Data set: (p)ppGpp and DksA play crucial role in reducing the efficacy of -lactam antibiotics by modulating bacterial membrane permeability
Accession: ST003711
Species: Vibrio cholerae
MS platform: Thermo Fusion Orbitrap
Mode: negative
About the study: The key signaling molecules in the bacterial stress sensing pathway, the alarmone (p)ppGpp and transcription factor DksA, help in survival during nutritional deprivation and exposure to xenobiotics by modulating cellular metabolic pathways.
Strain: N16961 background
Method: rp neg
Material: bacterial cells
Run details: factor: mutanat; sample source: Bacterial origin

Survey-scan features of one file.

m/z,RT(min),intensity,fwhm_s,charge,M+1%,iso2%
349.9123,5.33,3.8e3,16,-,-,-
528.8431,5.33,3.2e3,16,-,-,-
233.8612,5.33,3.2e3,19,-,-,-
196.0107,5.36,6.0e3,25,-,-,-
110.9756,5.36,5.3e3,71,-,-,-
408.8873,5.36,4.5e3,9,-,-,-
373.1732,5.36,4.1e3,16,-,-,-
144.9432,5.36,3.7e3,21,-,-,-
112.0232,5.36,3.0e3,16,-,-,-
199.8995,5.36,2.8e3,18,-,-,-
368.1213,5.39,1.7e4,7,-,-,-
356.1830,5.39,1.4e4,5,-,-,-
292.1305,5.39,8.3e3,11,-,-,-
425.5691,5.39,8.1e3,11,-,-,-
588.6567,5.39,6.7e3,18,-,-,-
320.9039,5.39,4.7e3,140,-,-,-
151.0399,5.39,4.1e3,30,-,-,-
403.8787,5.39,4.0e3,12,-,-,-
245.8950,5.39,3.9e3,21,-,-,-
861.0299,5.39,3.7e3,12,-,-,-
339.0576,5.42,2.8e4,5,-,-,-
83.0500,5.42,4.4e3,18,-,-,-
309.0843,5.45,2.6e4,5,-,-,-
227.1038,5.45,2.3e4,7,-,-,-
199.0976,5.45,5.0e3,39,-,-,-
222.9499,5.45,4.5e3,35,-,-,-
243.9470,5.45,3.2e3,16,-,-,-
416.8470,5.48,5.8e3,160,-,-,-
187.8735,5.48,3.9e3,43,-,-,-
128.9594,5.51,2.8e4,64,-,-,-
384.0423,5.51,6.1e3,16,-,-,-
114.0195,5.51,5.5e3,138,-,-,-
221.9029,5.51,5.5e3,144,-,-,-
303.8963,5.51,4.2e3,20,-,-,-
748.1950,5.54,3.3e4,7,1,35,-
728.1526,5.54,1.6e4,7,-,-,-
346.1621,5.54,1.6e4,9,-,-,-
770.1771,5.54,1.4e4,7,-,-,-
343.8938,5.54,6.3e3,66,-,-,-
199.8050,5.54,4.5e3,20,-,-,-
461.0396,5.54,4.5e3,9,-,-,-
224.9088,5.54,4.0e3,21,-,-,-
111.0086,5.54,3.8e3,34,-,-,-
146.9829,5.54,2.7e3,16,-,-,-
438.8741,5.54,2.5e3,9,-,-,-
96.9599,5.57,3.9e4,14,-,-,-
189.8580,5.57,3.3e4,41,-,-,-
558.0547,5.57,3.1e4,9,2,35,-
128.0352,5.57,1.9e4,149,-,-,-
316.1516,5.57,9.2e3,18,-,-,-
325.9013,5.57,5.4e3,87,-,-,-
172.8678,5.57,5.3e3,55,-,-,-
328.1880,5.57,5.0e3,11,-,-,-
124.0402,5.57,4.9e3,71,-,-,-
94.9948,5.57,4.8e3,73,-,-,-
317.9516,5.57,4.1e3,25,-,-,-
236.0566,5.57,3.8e3,13,-,-,-
183.0298,5.60,3.6e4,7,-,-,-
168.8362,5.60,1.7e4,243,-,-,-
91.0115,5.60,1.1e4,18,-,-,-
197.8522,5.60,9.0e3,34,-,-,-
192.9934,5.60,6.4e3,138,-,-,-
193.9519,5.60,4.8e3,71,-,-,-
216.8804,5.60,4.5e3,44,-,-,-
211.9146,5.60,3.1e3,11,-,-,-
91.0142,5.63,1.8e4,48,-,-,-
943.4861,5.63,1.2e4,7,-,-,-
196.0050,5.63,8.6e3,13,-,-,-
172.0073,5.63,7.0e3,13,-,-,-
275.9188,5.63,5.2e3,36,-,-,-
212.9952,5.63,5.1e3,14,-,-,-
222.9493,5.63,4.4e3,29,-,-,-
388.8741,5.63,3.8e3,16,-,-,-
307.8561,5.63,3.7e3,27,-,-,-
217.8501,5.63,3.2e3,29,-,-,-
330.1673,5.66,1.2e4,7,-,-,-
136.8629,5.66,6.5e3,20,-,-,-
511.8531,5.66,5.4e3,140,-,-,-
139.0399,5.66,3.6e3,20,-,-,-
145.9416,5.66,3.1e3,36,-,-,-
360.1778,5.69,3.0e4,9,-,-,-
437.2046,5.69,8.1e3,5,-,-,-
384.8625,5.69,5.4e3,48,-,-,-
101.9408,5.69,5.3e3,94,-,-,-
475.8375,5.69,4.7e3,59,-,-,-
134.9878,5.69,4.1e3,36,-,-,-
316.8747,5.69,4.1e3,41,-,-,-
262.9120,5.69,3.7e3,20,-,-,-
150.9986,5.69,3.7e3,9,-,-,-
127.0011,5.69,3.4e3,18,-,-,-
388.1729,5.72,1.0e4,7,-,-,-
385.8738,5.72,3.6e3,14,-,-,-
182.8966,5.72,3.4e3,55,-,-,-
270.9710,5.72,3.4e3,23,-,-,-
317.0069,5.72,2.7e3,11,-,-,-
100.9334,5.75,3.7e4,71,-,-,-
183.0662,5.75,2.3e4,11,-,-,-
158.0822,5.75,1.7e4,69,-,-,-
375.8781,5.75,1.4e4,160,-,-,-
443.8656,5.75,9.3e3,190,-,-,-
